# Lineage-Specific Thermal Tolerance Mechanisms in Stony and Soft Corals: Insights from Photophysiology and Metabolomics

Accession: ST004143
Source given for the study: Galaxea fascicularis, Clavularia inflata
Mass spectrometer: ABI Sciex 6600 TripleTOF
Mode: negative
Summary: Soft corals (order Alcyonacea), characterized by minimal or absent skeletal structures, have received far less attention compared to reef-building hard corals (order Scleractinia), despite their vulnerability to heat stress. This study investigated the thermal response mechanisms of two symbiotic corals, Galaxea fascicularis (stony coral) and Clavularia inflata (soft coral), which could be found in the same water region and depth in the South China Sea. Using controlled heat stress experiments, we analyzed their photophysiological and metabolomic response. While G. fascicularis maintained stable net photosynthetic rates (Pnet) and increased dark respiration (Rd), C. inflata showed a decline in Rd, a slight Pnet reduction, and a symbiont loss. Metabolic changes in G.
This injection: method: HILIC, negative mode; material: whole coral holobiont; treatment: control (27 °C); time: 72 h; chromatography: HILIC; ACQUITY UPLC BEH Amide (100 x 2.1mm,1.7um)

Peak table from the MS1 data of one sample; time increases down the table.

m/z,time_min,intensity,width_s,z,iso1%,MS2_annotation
116.928,0.02,5.5e4,24,-,-,
249.974,0.20,4.1e4,23,-,-,
76.970,0.24,4.5e4,23,-,-,
248.974,0.31,1.6e6,23,-,-,
235.073,0.38,4.6e6,3,1,12,
148.953,0.38,5.5e5,3,1,2,
293.077,0.38,4.8e5,3,-,-,C13H13N2O6-
169.007,0.38,3.6e5,3,1,7,
666.059,0.38,3.0e5,3,1,48,
221.056,0.38,2.9e5,3,1,13,C10H9N2O4-
137.035,0.38,2.3e5,3,1,6,C6H5N2O2-
583.166,0.38,1.7e5,3,1,31,
514.145,0.38,9.2e4,3,1,25,
95.978,0.38,6.9e4,3,-,-,
752.241,0.38,6.3e4,3,1,41,
376.114,0.38,6.1e4,3,-,-,
611.198,0.38,5.1e4,3,1,42,
708.214,0.38,4.4e4,3,1,41,
379.114,0.38,4.2e4,3,-,-,
216.034,0.39,4.3e6,3,1,10,C8H10NO4S-
547.403,0.39,3.2e6,3,1,34,
519.371,0.39,1.7e6,3,1,32,
591.428,0.39,1.4e6,3,1,37,
563.398,0.39,1.2e6,3,1,37,
575.433,0.39,8.2e5,3,1,36,
237.087,0.39,5.7e5,3,-,-,
545.387,0.39,4.0e5,3,1,34,
143.004,0.39,3.9e5,3,1,8,
202.017,0.39,3.3e5,3,1,8,
573.417,0.39,3.0e5,3,1,32,
589.412,0.39,3.0e5,3,1,38,
212.056,0.39,2.6e5,3,1,8,C9H10NO5-
445.123,0.39,2.3e5,3,1,27,
265.083,0.39,2.2e5,3,1,24,
320.077,0.39,2.1e5,3,-,-,
438.149,0.39,1.5e5,3,1,21,
308.088,0.39,1.2e5,3,-,-,
546.171,0.39,1.2e5,3,1,29,
269.077,0.39,1.1e5,3,1,14,
370.113,0.39,9.9e4,3,-,-,
1018.552,0.39,9.0e4,3,1,89,
486.150,0.39,8.4e4,3,1,27,
226.071,0.39,7.4e4,3,-,-,
240.087,0.39,7.4e4,3,-,-,
156.066,0.39,6.6e4,3,-,-,
603.462,0.39,6.1e4,3,-,-,
251.067,0.39,5.9e4,4,-,-,
459.292,0.39,5.9e4,3,1,25,
393.126,0.39,5.8e4,3,-,-,
476.165,0.39,5.5e4,3,-,-,
424.135,0.39,5.5e4,3,1,20,
390.129,0.39,5.2e4,4,-,-,
363.118,0.39,4.5e4,3,1,19,
533.385,0.39,4.5e4,2,-,-,
431.108,0.39,4.3e4,3,-,-,
306.061,0.39,4.3e4,3,-,-,
561.415,0.39,4.2e4,6,-,-,
391.113,0.41,5.0e5,4,1,21,
635.455,0.41,4.2e5,3,1,37,
663.485,0.41,1.1e5,3,1,36,
633.442,0.41,9.9e4,4,1,38,
321.209,0.41,5.9e4,3,1,17,
434.118,0.41,4.6e4,4,1,26,
661.469,0.41,4.5e4,3,1,30,
140.035,0.42,1.3e6,5,1,7,C6H6NO3-
293.178,0.42,4.8e5,4,1,18,
679.479,0.42,1.1e5,3,1,42,
351.119,0.42,6.9e4,4,1,21,
607.436,0.43,1.0e6,3,1,39,
265.147,0.43,7.3e5,4,1,14,
621.453,0.43,5.4e5,4,1,41,
465.302,0.43,1.9e5,4,1,31,
173.045,0.43,1.6e5,5,1,8,C7H9O5-
309.173,0.43,1.5e5,4,-,-,
651.447,0.43,1.1e5,4,1,39,
417.140,0.43,5.1e4,5,1,26,
579.408,0.44,1.8e6,4,1,37,
593.424,0.44,1.8e6,4,1,38,
565.392,0.44,1.4e6,4,1,37,
605.422,0.44,3.0e5,4,1,41,
551.375,0.44,2.5e5,4,1,36,
126.019,0.44,1.7e5,5,-,-,C5H4NO3-
577.391,0.44,1.6e5,4,1,40,
283.119,0.44,8.0e4,4,1,16,
421.123,0.44,8.0e4,5,1,19,
637.393,0.44,4.0e4,3,1,40,
209.084,0.45,3.7e5,4,1,10,C8H17O4S-
189.066,0.45,1.6e5,6,1,14,C10H9N2O2-
438.805,0.45,6.1e4,4,-,-,
320.086,0.45,5.4e4,3,-,-,
207.041,0.45,4.8e4,4,-,-,
233.056,0.46,1.0e5,5,-,-,
184.061,0.46,9.2e4,5,1,11,C8H10NO4-
234.075,0.46,6.2e4,6,-,-,
295.092,0.46,4.2e4,5,-,-,
166.051,0.47,1.6e6,5,1,9,C8H8NO3-
311.168,0.47,1.0e6,3,1,20,
325.182,0.47,8.5e5,3,1,20,
487.182,0.47,8.1e5,3,1,27,
154.051,0.47,3.7e5,5,1,9,C7H8NO3-
339.199,0.47,3.5e5,4,1,23,
112.040,0.47,3.3e5,6,1,6,
323.088,0.47,2.9e5,6,1,17,
120.009,0.47,2.5e5,4,1,8,C6H2NO2-
331.060,0.47,2.3e5,4,-,-,
279.098,0.47,2.2e5,5,1,17,
126.904,0.47,1.9e5,6,-,-,
177.066,0.47,1.9e5,3,1,10,
152.035,0.47,1.7e5,7,-,-,C7H6NO3-
198.040,0.47,1.5e5,4,1,12,C8H8NO5-
247.072,0.47,8.6e4,4,1,23,
241.082,0.47,7.3e4,4,-,-,
401.145,0.47,7.0e4,3,1,23,
203.082,0.47,5.2e4,4,-,-,
285.018,0.47,4.4e4,4,-,-,
433.135,0.48,4.7e5,5,1,24,
419.112,0.48,4.7e5,4,1,26,
297.152,0.48,4.6e5,3,1,19,
281.142,0.48,4.4e5,2,1,15,C12H25O5S-
609.420,0.48,2.7e5,3,1,39,
65.999,0.48,1.3e5,7,1,3,
637.447,0.48,1.0e5,3,1,36,
557.422,0.48,9.4e4,3,1,38,
473.165,0.48,9.2e4,3,-,-,
529.390,0.48,9.0e4,3,1,27,
369.194,0.48,8.4e4,3,-,-,
624.437,0.48,7.0e4,3,1,42,
596.407,0.48,6.9e4,3,-,-,
169.013,0.49,1.7e5,4,1,8,
136.999,0.49,6.6e4,5,-,-,C5HN2O3-
181.014,0.49,6.3e4,4,-,-,
133.004,0.50,1.1e6,3,1,8,C6HN2O2-
122.996,0.50,7.8e5,3,1,9,
165.030,0.50,1.4e5,3,-,-,
716.513,0.50,1.2e5,2,-,-,
413.219,0.50,7.0e4,3,-,-,
105.009,0.50,6.1e4,3,-,-,
414.225,0.50,5.8e4,3,-,-,
138.019,0.50,5.3e4,4,-,-,
394.125,0.51,2.2e6,3,1,20,
209.021,0.51,1.3e6,4,1,8,
348.084,0.51,9.7e5,3,1,19,
293.078,0.51,3.7e5,3,-,-,
227.056,0.51,2.5e5,3,-,-,C10H11O6-
163.050,0.51,2.2e5,3,-,-,
694.505,0.51,2.0e5,3,-,-,
196.025,0.51,1.8e5,5,1,12,C8H6NO5-
528.091,0.51,1.5e5,3,-,-,
549.181,0.51,1.1e5,4,1,33,
688.511,0.51,1.1e5,2,-,-,
630.473,0.51,9.1e4,3,-,-,
275.029,0.51,5.9e4,5,-,-,
308.945,0.51,5.3e4,3,-,-,
363.049,0.51,4.9e4,3,-,-,
159.970,0.51,4.9e4,4,-,-,
626.128,0.51,4.3e4,3,-,-,
493.009,0.51,4.2e4,3,-,-,
191.046,0.52,2.3e6,3,1,10,C9H7N2O3-
406.161,0.52,1.9e6,3,1,22,
237.088,0.52,1.6e6,3,1,14,C11H13N2O4-
281.079,0.52,1.1e6,3,1,12,
182.046,0.52,9.6e5,3,-,-,
572.118,0.52,9.4e5,3,1,29,
206.013,0.52,8.0e5,3,1,8,C6H8NO5S-
183.042,0.52,5.8e5,3,-,-,
666.475,0.52,5.7e5,3,1,43,
355.194,0.52,5.4e5,3,1,21,
253.082,0.52,4.5e5,3,-,-,
218.057,0.52,4.4e5,3,1,17,
177.030,0.52,4.3e5,3,1,17,
193.061,0.52,3.5e5,3,1,10,C9H9N2O3-
563.197,0.52,3.4e5,5,1,30,
110.025,0.52,3.4e5,3,-,-,
254.067,0.52,2.8e5,3,-,-,
267.062,0.52,2.6e5,3,-,-,
276.088,0.52,2.4e5,5,1,25,
604.423,0.52,2.3e5,3,-,-,
632.454,0.52,2.0e5,3,-,-,
179.045,0.52,1.4e5,3,-,-,
119.025,0.52,1.4e5,3,-,-,
138.055,0.52,1.3e5,3,-,-,
616.187,0.52,1.2e5,3,-,-,
692.490,0.52,1.2e5,3,1,44,
208.048,0.52,1.1e5,3,-,-,
153.042,0.52,1.1e5,3,-,-,
136.003,0.52,1.1e5,3,-,-,
80.965,0.52,1.0e5,4,-,-,
533.186,0.52,9.5e4,3,1,26,
163.015,0.52,8.4e4,3,-,-,
240.051,0.52,8.4e4,3,-,-,
168.030,0.52,7.7e4,3,-,-,
463.102,0.52,6.8e4,3,-,-,
357.156,0.52,5.6e4,5,-,-,
89.024,0.52,4.3e4,3,-,-,
329.125,0.52,4.1e4,3,-,-,
438.151,0.54,3.6e6,3,1,23,
644.492,0.54,2.7e6,3,1,41,
223.038,0.54,2.0e6,3,1,10,C9H7N2O5-
303.099,0.54,1.9e6,4,1,18,
341.179,0.54,9.5e5,3,1,21,
